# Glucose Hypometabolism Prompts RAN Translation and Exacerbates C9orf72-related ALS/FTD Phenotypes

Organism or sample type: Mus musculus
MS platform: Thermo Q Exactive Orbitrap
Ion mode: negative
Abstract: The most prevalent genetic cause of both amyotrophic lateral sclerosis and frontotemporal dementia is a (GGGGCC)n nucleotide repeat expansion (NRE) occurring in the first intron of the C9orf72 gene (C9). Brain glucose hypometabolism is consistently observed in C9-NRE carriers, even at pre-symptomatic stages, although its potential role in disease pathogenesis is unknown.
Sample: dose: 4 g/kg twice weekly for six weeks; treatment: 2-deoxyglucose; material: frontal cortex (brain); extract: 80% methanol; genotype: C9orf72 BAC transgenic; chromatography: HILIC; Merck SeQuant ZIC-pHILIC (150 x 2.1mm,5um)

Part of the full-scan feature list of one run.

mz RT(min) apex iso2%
130.033 5.19 2.6e4 -
326.126 5.21 1.9e5 -
543.178 5.21 1.4e5 -
490.117 5.21 5.8e4 -
466.102 5.21 4.2e4 -
262.093 5.21 2.9e4 -
116.072 5.23 3.0e5 -
126.936 5.23 2.2e5 -
173.045 5.23 8.4e4 -
288.072 5.23 6.5e4 -
107.036 5.23 5.6e4 -
350.072 5.23 5.0e4 -
356.122 5.23 3.2e4 -
391.021 5.23 3.0e4 -
326.922 5.23 2.6e4 -
272.097 5.23 2.6e4 -
457.151 5.25 3.3e5 -
128.933 5.25 1.4e5 -
81.530 5.25 1.2e5 -
125.900 5.25 9.5e4 -
638.162 5.25 9.0e4 -
170.997 5.25 8.3e4 -
237.124 5.25 8.2e4 -
185.057 5.25 6.3e4 -
309.096 5.25 5.2e4 -
424.089 5.25 3.7e4 -
559.182 5.25 3.6e4 -
141.011 5.25 3.0e4 -
719.164 5.25 2.9e4 -
130.930 5.25 2.8e4 -
227.093 5.25 2.7e4 -
615.189 5.25 2.5e4 -
312.095 5.27 2.8e5 -
135.044 5.27 2.4e5 -
366.015 5.27 1.6e5 -
808.269 5.27 1.5e5 -
231.135 5.27 1.0e5 -
267.086 5.27 1.0e5 -
352.106 5.27 7.3e4 -
425.185 5.27 5.7e4 -
498.142 5.27 5.5e4 -
305.024 5.27 4.5e4 -
263.012 5.27 4.2e4 -
237.092 5.27 3.5e4 -
807.273 5.27 3.4e4 -
197.057 5.27 3.1e4 -
348.092 5.29 3.5e5 -
408.114 5.29 2.2e5 -
430.096 5.29 1.1e5 -
326.261 5.29 8.3e4 -
178.051 5.29 7.0e4 -
131.017 5.29 4.9e4 -
391.179 5.29 4.6e4 -
175.007 5.29 4.3e4 -
239.060 5.29 3.5e4 -
202.109 5.29 2.7e4 -
156.991 5.31 2.7e5 -
223.020 5.31 1.6e5 -
134.053 5.31 8.8e4 -
231.044 5.31 8.2e4 -
392.138 5.33 2.5e5 -
134.089 5.33 3.9e4 -
448.041 5.33 3.2e4 -
147.048 5.33 3.1e4 -
441.224 5.33 3.0e4 -
424.078 5.33 2.7e4 -
221.093 5.33 2.6e4 -
331.090 5.33 2.6e4 -
247.119 5.35 1.5e5 -
333.028 5.35 8.4e4 -
391.142 5.35 5.8e4 -
195.033 5.35 5.8e4 -
169.051 5.35 3.4e4 -
162.056 5.35 2.5e4 -
125.900 5.37 8.9e4 -
239.140 5.37 4.7e4 -
213.186 5.37 3.5e4 -
139.007 5.37 2.7e4 -
232.028 5.41 3.2e5 -
134.042 5.41 7.4e4 -
381.009 5.41 4.2e4 -
304.050 5.41 3.6e4 -
401.144 5.41 3.5e4 -
197.043 5.43 1.4e5 -
170.024 5.43 1.2e5 -
172.021 5.43 4.9e4 -
124.991 5.43 4.4e4 -
134.043 5.43 3.9e4 -
227.140 5.45 4.5e4 -
119.031 5.45 3.8e4 -
229.039 5.45 3.5e4 -
111.056 5.47 9.1e4 -
101.061 5.52 1.8e5 -
251.114 5.54 3.7e4 -
319.140 5.54 3.1e4 -
119.038 5.56 6.4e4 -
514.761 5.60 2.2e5 -
114.936 5.60 1.6e5 -
175.097 5.60 5.7e4 -
256.996 5.62 2.6e4 -
181.009 5.65 6.9e4 -
183.007 5.65 3.4e4 -
186.114 5.67 7.7e4 -
113.049 5.67 4.1e4 -
207.051 5.71 1.7e5 -
189.077 5.71 4.6e4 -
264.145 5.71 4.5e4 -
174.023 5.73 3.2e5 5
129.056 5.73 3.1e5 -
146.028 5.73 2.1e5 -
201.124 5.73 7.0e4 -
216.034 5.73 3.1e4 -
348.040 5.73 2.8e4 -
176.039 5.75 1.9e5 -
130.033 5.75 4.7e4 -
119.031 5.77 3.6e4 -
133.050 5.84 6.0e4 -
193.000 5.84 4.1e4 -
83.050 5.84 3.8e4 -
127.040 5.86 3.2e5 -
251.079 5.86 3.1e5 -
418.093 5.86 9.8e4 -
153.023 5.86 8.1e4 -
118.918 5.88 2.2e5 -
393.195 5.88 1.6e5 -
105.019 5.88 9.8e4 -
148.062 5.88 3.6e4 -
397.092 5.88 3.2e4 -
168.836 5.90 1.6e5 -
561.069 5.90 4.8e4 -
362.988 5.90 4.5e4 -
119.069 5.90 2.9e4 -
583.050 5.90 2.5e4 -
172.830 5.92 1.4e5 -
168.030 5.92 5.1e4 -
174.829 5.92 4.9e4 -
170.833 5.94 2.4e5 -
210.026 5.94 2.2e5 -
670.104 5.94 1.1e5 -
208.011 5.94 7.1e4 -
501.048 5.94 7.0e4 -
227.104 5.94 5.3e4 -
847.082 5.94 5.0e4 -
269.059 5.94 3.6e4 -
296.607 5.94 3.5e4 -
423.034 5.94 2.7e4 -
399.122 5.94 2.7e4 -
495.118 5.96 3.2e5 -
133.992 5.96 2.6e5 -
208.065 5.96 2.5e5 -
147.066 5.96 2.0e5 -
116.929 5.96 1.5e5 -
628.117 5.96 1.2e5 25
200.056 5.96 1.1e5 -
459.013 5.96 8.4e4 -
244.059 5.96 8.2e4 -
509.114 5.96 5.3e4 -
342.987 5.96 4.6e4 -
308.062 5.96 4.5e4 -
319.122 5.96 4.2e4 -
289.068 5.96 4.1e4 -
119.976 5.96 3.4e4 -
385.087 5.96 2.6e4 -
494.121 5.98 6.3e4 -
145.087 5.98 5.7e4 -
113.061 5.98 4.8e4 -
341.039 5.98 4.7e4 -
243.162 5.98 4.3e4 -
171.030 5.98 2.7e4 -
592.226 6.00 1.7e5 -
407.069 6.00 1.1e5 -
243.049 6.00 8.0e4 -
360.998 6.00 7.7e4 -
673.866 6.00 7.3e4 -
435.089 6.00 5.1e4 -
591.118 6.00 4.7e4 -
240.970 6.00 3.9e4 -
443.075 6.00 3.4e4 -
243.079 6.00 3.3e4 -
279.023 6.00 3.1e4 -
594.241 6.00 2.5e4 -
307.062 6.02 2.4e5 -
125.900 6.02 9.7e4 -
461.189 6.02 6.2e4 -
431.178 6.02 5.2e4 -
401.051 6.02 5.2e4 -
297.119 6.02 5.0e4 -
347.047 6.02 3.8e4 -
151.007 6.02 3.6e4 -
424.103 6.02 3.5e4 -
121.004 6.02 2.5e4 -
187.109 6.04 1.3e5 -
180.034 6.04 7.9e4 -
225.010 6.04 7.1e4 -
332.129 6.04 5.0e4 -
343.095 6.04 3.1e4 -
163.015 6.04 2.5e4 -
147.947 6.07 7.3e4 -
203.997 6.07 5.1e4 -
132.868 6.07 4.2e4 -
